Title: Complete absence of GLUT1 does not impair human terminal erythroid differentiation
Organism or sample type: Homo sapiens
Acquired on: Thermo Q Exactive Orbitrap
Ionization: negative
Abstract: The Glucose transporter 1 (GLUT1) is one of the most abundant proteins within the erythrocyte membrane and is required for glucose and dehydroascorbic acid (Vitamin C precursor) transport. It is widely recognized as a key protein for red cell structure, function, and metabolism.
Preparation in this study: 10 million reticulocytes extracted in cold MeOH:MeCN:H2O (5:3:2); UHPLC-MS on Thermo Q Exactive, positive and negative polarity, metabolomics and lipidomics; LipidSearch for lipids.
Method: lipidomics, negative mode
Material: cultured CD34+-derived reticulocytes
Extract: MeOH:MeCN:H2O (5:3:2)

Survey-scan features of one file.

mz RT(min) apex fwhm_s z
166.0975 1.70 2.6e4 22 -
196.1083 1.70 2.5e4 6 -
156.0656 1.70 2.2e4 28 -
153.0910 1.70 2.2e4 16 -
188.0821 1.70 2.2e4 6 -
142.0860 1.70 1.9e4 5 -
161.0710 1.70 1.6e4 25 -
357.3123 1.72 1.1e5 3 -
507.3474 1.72 1.1e5 2 -
137.0708 1.72 8.3e4 39 -
181.0973 1.72 7.6e4 16 -
129.0908 1.72 6.2e4 77 -
229.1804 1.72 6.0e4 3 -
169.0972 1.72 5.7e4 28 -
202.0288 1.72 4.4e4 9 -
225.1241 1.72 3.7e4 7 -
248.1400 1.72 3.7e4 3 -
231.1343 1.72 3.5e4 9 -
210.1129 1.72 3.1e4 6 -
174.9915 1.72 3.0e4 31 -
376.9871 1.72 2.7e4 6 -
299.0059 1.72 2.7e4 30 -
193.0976 1.72 2.7e4 48 -
214.1443 1.72 2.6e4 12 -
1177.1770 1.72 2.4e4 14 -
209.0927 1.72 2.2e4 33 -
146.0711 1.72 2.0e4 4 -
150.0008 1.72 2.0e4 52 -
185.0924 1.72 2.0e4 26 -
162.0478 1.72 1.6e4 7 -
265.1561 1.72 1.3e4 6 -
456.2240 1.73 1.6e5 2 1
378.2412 1.73 5.5e4 17 -
439.2705 1.73 5.5e4 2 -
411.2382 1.73 5.5e4 2 -
337.2386 1.73 2.8e4 7 -
237.9731 1.73 1.8e4 5 -
213.1239 1.73 1.7e4 4 -
289.1297 1.74 1.5e5 2 -
316.9789 1.74 2.6e4 65 -
409.2591 1.74 5.5e4 2 -
319.2278 1.74 4.9e4 2 -
325.0788 1.74 2.5e4 4 -
144.0443 1.74 1.3e4 9 -
409.2230 1.75 1.3e5 2 -
238.9687 1.75 8.9e4 56 -
621.3103 1.75 7.0e4 3 1
414.2132 1.75 6.2e4 2 -
387.1938 1.75 5.9e4 2 -
127.5542 1.75 4.4e4 2 -
301.1842 1.75 4.4e4 2 -
278.1969 1.75 1.5e4 4 -
453.1686 1.75 1.5e4 9 -
174.9331 1.75 1.4e4 4 -
323.1864 1.76 1.6e5 3 1
719.3442 1.76 1.0e5 3 1
625.3745 1.76 5.8e4 2 1
267.1964 1.76 5.8e4 21 -
349.2021 1.76 4.7e4 2 -
506.9891 1.76 3.1e4 2 -
149.0597 1.76 1.9e4 35 -
1175.1782 1.76 1.6e4 17 1
235.9609 1.76 1.5e4 22 -
216.8534 1.76 1.4e4 14 -
278.6677 1.76 1.3e4 3 -
223.0193 1.76 1.1e4 3 -
489.2127 1.77 2.4e4 2 -
594.3414 1.77 2.1e4 2 -
531.2965 1.77 3.8e4 2 -
204.0258 1.77 1.8e4 22 -
525.3063 1.77 1.6e4 2 -
154.0975 1.77 1.5e4 31 -
227.9895 1.77 1.3e4 2 -
159.8928 1.77 1.3e4 4 -
201.0763 1.77 1.2e4 5 -
140.0817 1.77 1.1e4 3 -
291.1967 1.78 1.0e5 4 1
219.1749 1.78 5.8e4 2 -
202.9867 1.78 2.6e4 31 -
669.4013 1.78 5.8e4 2 1
273.1500 1.78 3.6e4 3 -
805.4746 1.78 2.8e4 2 -
321.2069 1.78 1.7e4 3 -
238.9126 1.78 1.7e4 27 -
392.9649 1.78 1.3e4 3 -
201.0152 1.78 1.0e4 3 -
365.2333 1.79 1.3e5 2 -
283.1550 1.79 7.2e4 3 1
361.2387 1.79 5.2e4 4 -
237.9730 1.79 2.1e4 8 -
399.2751 1.79 1.6e4 6 -
201.9053 1.79 1.2e4 4 -
313.2386 1.80 9.5e4 3 1
315.2539 1.80 6.2e4 3 -
348.2755 1.80 1.9e4 8 -
355.1948 1.80 1.3e4 2 -
157.0609 1.80 1.3e4 16 -
223.1084 1.80 1.2e4 3 -
314.0783 1.80 1.2e4 4 -
141.0535 1.81 1.9e4 16 -
131.0337 1.81 1.6e4 15 -
181.1590 1.81 1.6e4 5 -
146.0712 1.81 1.1e4 4 -
465.2857 1.82 1.3e5 2 1
319.2278 1.82 5.2e4 3 -
507.3477 1.82 3.2e4 3 -
535.3066 1.82 3.0e4 2 -
1028.1576 1.82 1.4e4 4 -
242.1396 1.82 1.1e4 4 -
243.1965 1.82 6.0e4 3 -
467.3491 1.82 5.3e4 3 -
470.3234 1.82 2.1e4 2 -
177.1024 1.82 1.5e4 15 -
224.0316 1.82 1.3e4 9 -
1116.2121 1.82 1.2e4 6 -
209.1178 1.82 1.2e4 8 -
271.9406 1.83 2.7e4 56 -
775.3700 1.83 1.8e4 2 -
257.1507 1.83 1.7e4 6 -
167.0704 1.83 1.3e4 28 -
217.1084 1.83 1.3e4 18 -
195.8546 1.83 1.2e4 6 -
377.9856 1.83 1.2e4 17 -
197.1540 1.84 1.6e5 11 1
437.2544 1.84 1.4e5 2 1
347.1509 1.84 1.1e5 2 -
489.2495 1.84 8.2e4 5 1
515.3014 1.84 7.6e4 2 -
241.2397 1.84 5.3e4 2 -
365.0730 1.84 3.8e4 2 -
279.1962 1.84 3.7e4 2 -
393.9629 1.84 1.6e4 16 -
202.0980 1.84 1.5e4 10 -
194.0929 1.84 1.3e4 11 -
355.2491 1.84 1.3e4 6 -
152.9102 1.84 1.2e4 6 -
251.1651 1.85 3.4e4 3 -
525.6649 1.85 2.4e4 5 -
1345.7238 1.85 2.1e4 2 -
312.0855 1.85 1.5e4 4 -
876.1457 1.85 1.4e4 11 -
303.2330 1.85 1.3e4 11 -
1115.2104 1.85 1.3e4 5 -
162.0479 1.85 1.3e4 5 -
434.2196 1.85 1.2e4 8 -
390.3125 1.85 1.2e4 4 -
267.2330 1.85 1.0e4 7 -
1345.3874 1.86 2.5e4 3 -
238.9480 1.86 1.7e4 27 -
460.2451 1.86 1.3e4 6 -
143.0814 1.86 1.0e4 4 -
497.2911 1.86 5.5e4 2 -
495.2152 1.86 1.8e4 5 -
307.1920 1.86 1.6e4 6 -
376.9875 1.86 1.5e4 10 -
198.0765 1.86 1.3e4 3 -
181.0862 1.86 1.2e4 8 -
430.8708 1.86 1.2e4 2 -
216.9917 1.86 1.1e4 4 -
379.1561 1.87 3.1e4 2 -
239.1651 1.87 3.0e4 5 -
345.1295 1.87 2.8e4 4 -
350.2103 1.87 2.8e4 7 -
382.1307 1.87 2.6e4 2 -
428.8738 1.87 1.8e4 3 -
183.0109 1.87 1.6e4 3 -
179.7463 1.87 1.4e4 2 -
136.0392 1.87 9.9e3 5 -
267.1584 1.88 2.6e4 2 -
585.2862 1.88 2.1e4 2 -
276.6992 1.88 1.9e4 4 -
183.0767 1.88 1.3e4 19 -
162.0187 1.88 1.3e4 12 -
201.1490 1.88 1.2e4 9 -
197.0814 1.88 1.1e4 3 -
169.0610 1.88 1.0e4 5 -
817.1582 1.88 9.7e3 4 -
201.0152 1.88 9.3e3 8 -
217.0866 1.88 5.4e4 3 -
303.1968 1.88 3.5e4 4 -
375.2177 1.88 2.8e4 2 -
379.2491 1.89 1.6e5 2 1
261.1861 1.89 9.0e4 2 -
409.2597 1.89 3.1e4 4 -
141.0546 1.89 1.6e4 3 -
162.0663 1.89 1.2e4 6 -
523.3432 1.90 4.4e4 2 -
294.2155 1.90 3.7e4 3 -
501.1344 1.90 2.7e4 2 -
201.9055 1.90 1.5e4 4 -
135.8936 1.90 1.2e4 13 -
166.0395 1.90 9.4e3 4 -
467.3015 1.91 1.1e5 3 1
457.1907 1.91 3.5e4 2 -
285.2071 1.91 3.4e4 10 -
235.1701 1.91 3.0e4 2 -
411.9357 1.91 1.1e4 5 -
305.1760 1.92 7.7e4 2 -
237.9733 1.92 1.5e4 5 -
383.2802 1.92 1.2e4 4 -
